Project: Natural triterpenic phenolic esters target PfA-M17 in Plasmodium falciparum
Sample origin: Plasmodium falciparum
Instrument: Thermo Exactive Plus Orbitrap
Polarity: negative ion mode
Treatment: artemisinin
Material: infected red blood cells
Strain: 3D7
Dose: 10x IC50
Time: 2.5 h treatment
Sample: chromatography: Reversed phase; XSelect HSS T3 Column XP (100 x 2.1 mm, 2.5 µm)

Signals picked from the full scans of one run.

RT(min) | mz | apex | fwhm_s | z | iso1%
13.08 | 310.199 | 5.5e5 | 20 | 1 | 15
13.08 | 238.084 | 4.6e5 | 21 | - | -
13.09 | 202.108 | 2.8e6 | 4 | 1 | 10
13.09 | 359.290 | 6.6e5 | 10 | 1 | 22
13.09 | 299.269 | 6.2e5 | 8 | 1 | 17
13.10 | 147.029 | 1.3e6 | 8 | - | -
13.10 | 290.213 | 1.2e6 | 24 | 1 | 17
13.11 | 145.086 | 2.7e6 | 6 | - | -
13.12 | 133.014 | 2.3e6 | 2 | - | -
13.13 | 117.055 | 1.7e6 | 21 | - | -
13.14 | 633.124 | 1.2e6 | 9 | 1 | 23
13.14 | 306.065 | 1.0e6 | 6 | - | -
13.14 | 328.248 | 9.9e5 | 12 | 1 | 21
13.14 | 917.217 | 4.3e5 | 6 | 2 | 71
13.15 | 226.144 | 2.9e6 | 9 | 1 | 13
13.18 | 115.003 | 3.9e6 | 3 | - | -
13.21 | 232.154 | 2.7e6 | 7 | - | -
13.21 | 275.020 | 3.8e5 | 5 | - | -
13.23 | 338.065 | 2.8e6 | 5 | 1 | 11
13.24 | 219.086 | 6.5e5 | 7 | - | -
13.25 | 159.065 | 2.9e6 | 3 | 1 | 8
13.25 | 145.086 | 2.8e6 | 10 | - | -
13.27 | 285.253 | 4.0e5 | 17 | - | -
13.28 | 230.175 | 4.2e6 | 4 | - | -
13.28 | 354.060 | 2.0e6 | 6 | 1 | 11
13.30 | 259.129 | 1.6e6 | 5 | 1 | 12
13.30 | 154.087 | 1.0e6 | 84 | - | -
13.30 | 184.097 | 3.8e5 | 59 | - | -
13.31 | 218.139 | 3.9e6 | 13 | - | -
13.31 | 177.076 | 1.9e6 | 36 | - | -
13.32 | 219.086 | 7.6e5 | 5 | - | -
13.32 | 112.985 | 5.7e5 | 12 | - | -
13.32 | 219.123 | 3.9e5 | 50 | - | -
13.35 | 156.102 | 2.5e6 | 51 | 1 | 9
13.36 | 219.086 | 8.2e5 | 16 | - | -
13.37 | 218.139 | 3.9e6 | 5 | - | -
13.37 | 242.211 | 3.1e6 | 17 | 1 | 16
13.37 | 172.097 | 3.1e6 | 31 | - | -
13.37 | 228.159 | 7.3e5 | 188 | 1 | 14
13.38 | 272.222 | 5.3e5 | 21 | - | -
13.40 | 191.095 | 7.3e5 | 7 | - | -
13.40 | 191.087 | 7.2e5 | 5 | - | -
13.40 | 275.168 | 5.1e5 | 33 | - | -
13.41 | 227.176 | 1.5e6 | 13 | 1 | 16
13.41 | 174.040 | 7.8e5 | 6 | - | -
13.41 | 206.118 | 4.6e5 | 7 | 1 | 16
13.43 | 129.019 | 3.2e6 | 7 | 1 | 5
13.43 | 230.139 | 4.0e5 | 31 | - | -
13.44 | 143.071 | 3.8e6 | 5 | - | -
13.44 | 275.087 | 2.3e6 | 6 | 1 | 11
13.45 | 274.165 | 3.4e6 | 31 | - | -
13.45 | 190.054 | 8.5e5 | 6 | - | -
13.46 | 284.258 | 2.3e6 | 10 | 1 | 18
13.46 | 245.077 | 1.3e6 | 6 | 1 | 12
13.46 | 372.310 | 1.2e6 | 9 | 1 | 24
13.46 | 320.235 | 7.4e5 | 9 | 1 | 21
13.46 | 144.102 | 4.0e5 | 28 | - | -
13.47 | 187.097 | 1.4e6 | 7 | 1 | 9
13.47 | 383.191 | 4.0e5 | 7 | 1 | 21
13.48 | 188.056 | 2.4e6 | 5 | 1 | 8
13.48 | 231.061 | 1.8e6 | 6 | 1 | 9
13.48 | 288.180 | 1.2e6 | 77 | - | -
13.48 | 273.094 | 4.8e5 | 10 | - | -
13.48 | 149.008 | 4.7e5 | 5 | - | -
13.48 | 284.222 | 4.7e5 | 22 | 1 | 19
13.49 | 141.016 | 3.9e6 | 15 | - | -
13.49 | 256.191 | 1.4e6 | 19 | - | -
13.49 | 210.149 | 8.3e5 | 29 | - | -
13.49 | 178.123 | 5.6e5 | 7 | 1 | 12
13.50 | 191.087 | 1.3e6 | 8 | 1 | 9
13.50 | 191.095 | 1.1e6 | 9 | - | -
13.51 | 131.071 | 1.3e6 | 15 | - | -
13.51 | 191.096 | 1.1e6 | 6 | 1 | 9
13.51 | 268.191 | 6.6e5 | 29 | - | -
13.52 | 157.086 | 6.8e5 | 162 | - | -
13.53 | 299.233 | 9.8e5 | 24 | 1 | 19
13.53 | 163.024 | 6.1e5 | 6 | - | -
13.53 | 185.081 | 5.3e5 | 13 | - | -
13.54 | 286.165 | 9.5e5 | 22 | 1 | 15
13.54 | 292.175 | 7.5e5 | 27 | - | -
13.54 | 302.196 | 6.7e5 | 31 | - | -
13.54 | 143.034 | 5.6e5 | 7 | - | -
13.55 | 233.157 | 1.5e6 | 27 | 1 | 5
13.55 | 214.144 | 8.1e5 | 26 | - | -
13.55 | 243.123 | 5.9e5 | 11 | 1 | 15
13.55 | 275.149 | 5.1e5 | 143 | - | -
13.58 | 376.134 | 5.5e5 | 6 | 1 | 15
13.58 | 317.195 | 3.9e5 | 23 | 1 | 18
13.59 | 289.164 | 2.3e6 | 24 | - | -
13.59 | 587.027 | 5.3e5 | 6 | 1 | 17
13.60 | 604.067 | 9.5e5 | 5 | 1 | 18
13.60 | 158.081 | 7.9e5 | 13 | 1 | 9
13.60 | 215.091 | 3.9e5 | 7 | - | -
13.60 | 161.045 | 8.7e5 | 10 | - | -
13.63 | 606.072 | 3.6e6 | 6 | 1 | 19
13.64 | 199.006 | 5.1e5 | 6 | - | -
13.65 | 175.060 | 4.5e5 | 7 | - | -
13.67 | 145.050 | 2.3e6 | 6 | 1 | 7
13.67 | 245.077 | 4.4e5 | 5 | - | -
13.67 | 272.149 | 4.1e5 | 17 | 1 | 22
13.68 | 260.149 | 1.5e6 | 29 | - | -
13.68 | 142.087 | 1.1e6 | 23 | 1 | 9
13.68 | 127.076 | 6.1e5 | 30 | - | -
13.68 | 314.232 | 5.7e5 | 16 | 1 | 19
13.68 | 227.212 | 5.4e5 | 6 | - | -
13.69 | 218.139 | 3.7e6 | 16 | - | -
13.69 | 172.134 | 1.1e6 | 15 | 1 | 10
13.69 | 212.128 | 1.1e6 | 14 | 1 | 14
13.69 | 155.071 | 9.4e5 | 14 | - | -
13.69 | 182.118 | 6.6e5 | 16 | - | -
13.69 | 373.269 | 4.0e5 | 5 | 1 | 20
13.70 | 345.238 | 2.7e6 | 5 | 1 | 20
13.70 | 285.217 | 1.8e6 | 5 | 1 | 14
13.70 | 528.265 | 1.7e6 | 4 | 1 | 25
13.70 | 196.938 | 1.3e6 | 7 | - | -
13.70 | 402.009 | 9.2e5 | 4 | - | -
13.70 | 321.194 | 5.0e5 | 3 | 1 | 14
13.70 | 287.233 | 3.9e5 | 7 | - | -
13.71 | 149.008 | 1.8e6 | 5 | 1 | 4
13.71 | 136.076 | 1.1e6 | 7 | 1 | 9
13.72 | 163.024 | 1.6e6 | 5 | 1 | 5
13.72 | 450.979 | 8.5e5 | 5 | 1 | 14
13.72 | 268.131 | 7.2e5 | 29 | - | -
13.73 | 127.585 | 1.2e6 | 2 | - | -
13.73 | 704.228 | 5.2e5 | 4 | 1 | 20
13.74 | 275.087 | 3.9e5 | 5 | - | -
13.74 | 193.034 | 3.9e5 | 6 | - | -
13.75 | 174.940 | 9.2e5 | 2 | - | -
13.75 | 174.978 | 5.5e5 | 9 | - | -
13.75 | 158.949 | 4.0e5 | 3 | - | -
13.76 | 127.585 | 2.0e6 | 2 | - | -
13.77 | 358.905 | 2.0e6 | 9 | - | -
13.77 | 357.908 | 5.0e5 | 9 | - | -
13.77 | 199.956 | 4.3e5 | 13 | - | -
13.77 | 214.968 | 4.0e5 | 18 | - | -
13.78 | 614.864 | 3.6e6 | 8 | - | -
13.78 | 127.585 | 2.4e6 | 7 | - | -
13.78 | 200.952 | 1.8e6 | 8 | - | -
13.78 | 827.371 | 1.2e6 | 8 | - | -
13.78 | 534.868 | 9.7e5 | 8 | - | -
13.78 | 615.365 | 4.5e5 | 6 | - | -
13.78 | 175.208 | 3.7e5 | 3 | - | -
13.79 | 915.353 | 9.1e5 | 8 | 1 | 16
13.79 | 703.347 | 8.7e5 | 6 | - | -
13.79 | 651.408 | 6.0e5 | 7 | - | -
13.79 | 767.420 | 4.3e5 | 6 | - | -
13.79 | 141.091 | 4.3e5 | 7 | - | -
13.80 | 966.790 | 9.4e5 | 6 | 1 | 23
13.80 | 791.329 | 7.4e5 | 5 | 2 | 102
13.80 | 174.627 | 7.3e5 | 6 | - | -
13.80 | 138.970 | 3.8e5 | 4 | - | -
13.81 | 739.390 | 1.2e6 | 7 | 1 | 14
13.81 | 324.049 | 6.0e5 | 5 | - | -
13.81 | 943.383 | 5.4e5 | 7 | - | -
13.81 | 350.740 | 4.6e5 | 4 | - | -
13.81 | 615.866 | 4.1e5 | 5 | - | -
13.81 | 855.402 | 6.8e5 | 6 | - | -
13.81 | 147.029 | 5.9e5 | 5 | 1 | 11
13.81 | 136.076 | 5.6e5 | 4 | - | -
13.81 | 350.871 | 5.2e5 | 3 | - | -
13.81 | 350.737 | 4.8e5 | 3 | - | -
13.81 | 157.948 | 4.1e5 | 11 | - | -
13.82 | 536.911 | 2.1e6 | 5 | 1 | 5
13.82 | 189.076 | 8.3e5 | 15 | - | -
13.83 | 173.081 | 1.9e6 | 2 | 1 | 7
13.84 | 370.977 | 2.1e6 | 4 | 1 | 8
13.85 | 131.071 | 1.3e6 | 3 | - | -
13.85 | 160.024 | 6.1e5 | 10 | - | -
13.86 | 174.980 | 5.3e5 | 17 | - | -
13.86 | 690.914 | 3.9e5 | 7 | - | -
13.87 | 174.939 | 1.2e6 | 4 | - | -
13.87 | 136.076 | 8.4e5 | 3 | - | -
13.87 | 175.020 | 8.0e5 | 11 | - | -
13.87 | 174.971 | 5.9e5 | 3 | - | -
13.87 | 157.086 | 5.9e5 | 5 | - | -
13.88 | 174.940 | 1.0e6 | 3 | - | -
13.88 | 174.973 | 7.0e5 | 3 | - | -
13.88 | 129.055 | 6.1e5 | 27 | - | -
13.89 | 514.950 | 1.6e6 | 7 | 1 | 11
13.89 | 274.980 | 5.9e5 | 5 | - | -
13.90 | 338.987 | 3.5e6 | 6 | 1 | 7
13.91 | 136.076 | 9.6e5 | 7 | - | -
13.91 | 174.893 | 6.5e5 | 4 | - | -
13.91 | 202.035 | 4.5e5 | 6 | - | -
13.92 | 191.019 | 1.9e6 | 6 | - | -
13.92 | 215.183 | 1.5e6 | 14 | 1 | 7
13.92 | 368.997 | 5.7e5 | 5 | - | -
13.93 | 159.065 | 1.9e6 | 13 | - | -
13.93 | 157.086 | 1.1e6 | 3 | - | -
13.93 | 264.951 | 5.1e5 | 6 | - | -
13.93 | 204.998 | 4.0e5 | 7 | - | -
13.94 | 131.071 | 3.6e6 | 7 | 1 | 7
13.94 | 218.139 | 3.4e6 | 3 | 1 | 13
13.95 | 374.877 | 2.3e6 | 8 | 1 | 2
13.95 | 742.065 | 1.6e6 | 6 | 1 | 24
13.95 | 402.993 | 1.6e6 | 5 | 1 | 9
13.95 | 205.034 | 1.2e6 | 3 | - | -
13.95 | 918.028 | 6.0e5 | 6 | - | -
13.95 | 550.840 | 5.9e5 | 7 | - | -
13.95 | 186.935 | 5.0e5 | 8 | - | -
